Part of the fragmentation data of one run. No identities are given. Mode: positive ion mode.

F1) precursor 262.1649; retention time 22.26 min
very strong (> 60 %): 98.9169
strong (25–60 %): 109.1209 / 113.0110 / 127.1182
medium (5–25 %): 58.9699 / 70.9621 / 81.0173 / 107.1277 / 110.9855 / 121.0423 / 125.0414 / 134.8708 / 138.9494 / 167.0992

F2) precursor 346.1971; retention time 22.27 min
very strong (> 60 %): 187.0702
medium (5–25 %): 71.9764 / 85.9698 / 101.9838 / 127.0959 / 142.0206 / 169.0364 / 185.0764
weak (≤ 5 %): 74.0669 / 88.0078 / 100.0186

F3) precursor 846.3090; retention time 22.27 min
very strong (> 60 %): 144.9521
medium (5–25 %): 97.0015 / 99.0663 / 126.9783 / 175.1040 / 381.0868

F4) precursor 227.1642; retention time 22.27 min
very strong (> 60 %): 152.9506
strong (25–60 %): 109.0472 / 121.0170 / 151.0777
medium (5–25 %): 81.0029 / 107.0883 / 111.0821 / 123.1078 / 124.9917 / 135.0962 / 137.0385 / 138.9761 / 167.0356 / 180.9537

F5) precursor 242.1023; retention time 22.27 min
very strong (> 60 %): 142.0675
strong (25–60 %): 184.2250 / 186.1820
medium (5–25 %): 100.0089 / 130.1735 / 196.0069
weak (≤ 5 %): 128.1572

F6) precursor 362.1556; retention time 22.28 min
very strong (> 60 %): 201.0210
strong (25–60 %): 85.8772
medium (5–25 %): 88.0049 / 141.0332 / 156.1469 / 183.0231 / 203.0326 / 231.0339
weak (≤ 5 %): 100.0913 / 116.0101 / 132.9806 / 185.0249 / 202.0080

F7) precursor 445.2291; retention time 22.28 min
very strong (> 60 %): 245.1630
strong (25–60 %): 69.9484 / 156.8876 / 359.0072
medium (5–25 %): 185.1723 / 187.1093 / 199.1656 / 213.0084 / 217.0222 / 231.0847 / 243.1367 / 324.8278 / 342.6532 / 357.9774

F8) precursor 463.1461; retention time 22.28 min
very strong (> 60 %): 359.9828
strong (25–60 %): 342.0646 / 358.9632
medium (5–25 %): 91.0180 / 148.9352 / 149.8451 / 166.8548 / 167.9913 / 215.1321 / 224.9850 / 326.0724 / 340.9931 / 361.7837 / 363.0770

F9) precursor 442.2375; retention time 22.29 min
very strong (> 60 %): 196.9721 / 343.1566
strong (25–60 %): 69.8888 / 85.9494 / 169.1650 / 170.0655 / 185.0852 / 210.9786 / 213.0215 / 214.1027 / 245.0586 / 246.1595 / 309.0488 / 342.1592

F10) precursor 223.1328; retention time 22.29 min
very strong (> 60 %): 148.9150
strong (25–60 %): 121.0406
medium (5–25 %): 107.0556 / 118.9667 / 119.9140 / 122.9717 / 135.1581 / 145.0575 / 158.9608 / 163.0367 / 165.0482 / 177.0105 / 190.9541 / 209.0331

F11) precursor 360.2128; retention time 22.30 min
very strong (> 60 %): 201.0391
medium (5–25 %): 86.0782 / 140.9741 / 155.9536 / 182.9979
weak (≤ 5 %): 184.0884

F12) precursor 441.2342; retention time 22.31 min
very strong (> 60 %): 245.0093 / 342.0631
strong (25–60 %): 69.9491 / 169.0406 / 197.0014 / 212.9967
medium (5–25 %): 85.9125 / 166.9710 / 185.1580 / 211.0275 / 227.0849 / 229.0625 / 326.2120 / 344.1985

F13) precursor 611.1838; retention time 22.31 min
very strong (> 60 %): 221.0690 / 285.0573 / 285.8963 / 299.8941 / 355.0735 / 355.9955
strong (25–60 %): 72.9131 / 222.1315 / 281.9384 / 298.8593
medium (5–25 %): 91.0371 / 374.0904 / 384.3106 / 418.9674

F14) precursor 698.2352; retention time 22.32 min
very strong (> 60 %): 140.9570 / 145.0129
strong (25–60 %): 84.8939 / 127.1066
medium (5–25 %): 96.9223 / 128.8375 / 156.8976 / 243.0296 / 271.0738 / 333.3006 / 382.2190 / 385.9473 / 392.8287 / 477.9895

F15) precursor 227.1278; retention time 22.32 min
very strong (> 60 %): 152.9082
strong (25–60 %): 56.9298 / 109.0252 / 151.0432
medium (5–25 %): 82.9313 / 95.0426 / 107.0727 / 122.9825 / 125.0003 / 135.0310 / 137.0115 / 149.1405 / 179.2193 / 181.0250

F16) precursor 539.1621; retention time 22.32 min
very strong (> 60 %): 282.0817 / 299.9789 / 300.8998 / 302.0623
strong (25–60 %): 132.9487 / 149.0107 / 283.0562 / 284.1103 / 299.0306 / 416.9393
medium (5–25 %): 149.9559 / 168.0383 / 303.2906 / 346.1532

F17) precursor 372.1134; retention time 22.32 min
very strong (> 60 %): 96.9742 / 114.9800
strong (25–60 %): 125.0593 / 161.0692
medium (5–25 %): 81.0425 / 110.0889 / 111.9576 / 129.0199 / 130.1351 / 142.9488 / 147.0550 / 189.0934 / 207.1310 / 250.9863

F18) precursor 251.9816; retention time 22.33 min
very strong (> 60 %): 135.9221
strong (25–60 %): 219.9539
medium (5–25 %): 100.9674 / 115.1070 / 131.1115 / 133.0561 / 149.0950 / 171.0646 / 179.8705 / 215.9802 / 217.0107 / 222.0671 / 223.9519 / 238.0620

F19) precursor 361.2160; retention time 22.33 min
very strong (> 60 %): 200.9875 / 202.1260
medium (5–25 %): 86.0311 / 87.9666 / 141.0143 / 156.1067 / 157.1768 / 163.1295 / 183.0364 / 184.0536 / 202.9967 / 230.8156 / 269.1501 / 343.2103

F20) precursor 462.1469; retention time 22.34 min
very strong (> 60 %): 358.8998
strong (25–60 %): 340.9881
medium (5–25 %): 72.9998 / 91.0193 / 149.0474 / 223.0076 / 224.9401 / 324.9374
weak (≤ 5 %): 367.2423

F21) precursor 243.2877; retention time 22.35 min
very strong (> 60 %): 142.0822 / 143.0793
strong (25–60 %): 185.0697 / 186.1467
medium (5–25 %): 94.9120 / 99.9659 / 109.0662 / 123.1628 / 127.9877 / 169.0162 / 184.0768 / 196.8837 / 211.1558 / 225.0941

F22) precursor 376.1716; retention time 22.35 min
very strong (> 60 %): 86.1109 / 132.0275 / 181.0132 / 199.0560 / 245.0488
strong (25–60 %): 84.0276 / 88.0655 / 154.9915 / 201.0741 / 217.0146 / 227.0053
medium (5–25 %): 104.0115 / 212.0919 / 247.0490

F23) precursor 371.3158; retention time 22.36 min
very strong (> 60 %): 101.0789 / 110.8775 / 128.9576
strong (25–60 %): 146.9279
medium (5–25 %): 57.0183 / 70.9688 / 133.0689 / 206.0728 / 225.8421 / 250.1630 / 268.3049 / 285.0450 / 293.2243 / 308.0500

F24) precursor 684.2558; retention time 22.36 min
very strong (> 60 %): 84.9577 / 144.9523 / 162.8026
strong (25–60 %): 96.9243 / 126.8713 / 353.0374
medium (5–25 %): 80.8992 / 90.9993 / 138.9309 / 141.9194 / 218.2379 / 344.0633 / 345.0586 / 358.9806

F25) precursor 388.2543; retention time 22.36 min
very strong (> 60 %): 110.9740 / 128.9636 / 146.9204 / 226.1001
strong (25–60 %): 88.8924 / 101.0424 / 132.9738
medium (5–25 %): 160.9420 / 236.0555 / 243.0699 / 273.1841 / 308.2840 / 353.1672 / 370.1227

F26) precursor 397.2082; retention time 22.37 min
very strong (> 60 %): 250.1306
strong (25–60 %): 95.0814
medium (5–25 %): 69.9767 / 114.1147 / 137.9870 / 155.9632 / 179.1303 / 179.8748 / 189.0273 / 266.1245 / 267.0174 / 281.0192 / 309.2660
weak (≤ 5 %): 202.8569

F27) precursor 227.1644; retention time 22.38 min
very strong (> 60 %): 109.1421 / 152.9958
strong (25–60 %): 56.9682 / 137.0087 / 151.1002
medium (5–25 %): 95.0182 / 107.0964 / 121.0199 / 123.1227 / 125.0576 / 135.0474 / 139.1363 / 148.9875 / 167.0761

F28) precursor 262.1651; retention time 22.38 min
very strong (> 60 %): 98.9003 / 127.0003
strong (25–60 %): 56.9049 / 112.9879
medium (5–25 %): 81.0247 / 107.0237 / 108.9786 / 111.0378 / 121.0571 / 125.0504 / 134.8709 / 139.0512 / 152.9664 / 230.0733

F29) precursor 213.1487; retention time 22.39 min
very strong (> 60 %): 109.0495
strong (25–60 %): 84.8713 / 94.9591 / 106.9837 / 111.0410 / 124.9705 / 139.0089 / 149.0704 / 167.1876
medium (5–25 %): 93.0215 / 121.0290 / 122.9735 / 134.9478 / 151.1147

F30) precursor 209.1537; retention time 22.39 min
very strong (> 60 %): 151.0422
strong (25–60 %): 107.0208 / 121.0472 / 135.0784
medium (5–25 %): 82.9806 / 93.0534 / 95.0497 / 108.9714 / 122.9038 / 125.1408 / 133.1109 / 148.9584 / 163.0177 / 191.0911

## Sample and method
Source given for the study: grassland soil
Mass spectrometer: Orbitrap Fusion
Study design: Water extract of grassland soil from a prairie biological station was analysed by LC-MS as a tutorial dataset.
Preparation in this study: Soil extracted with water; analysed by LC-MS on an Orbitrap Fusion.
Extract: water
Material: soil
Method: Orbitrap Fusion
Setting: prairie grassland
Study: Konza Prairie soil LCMS analysis
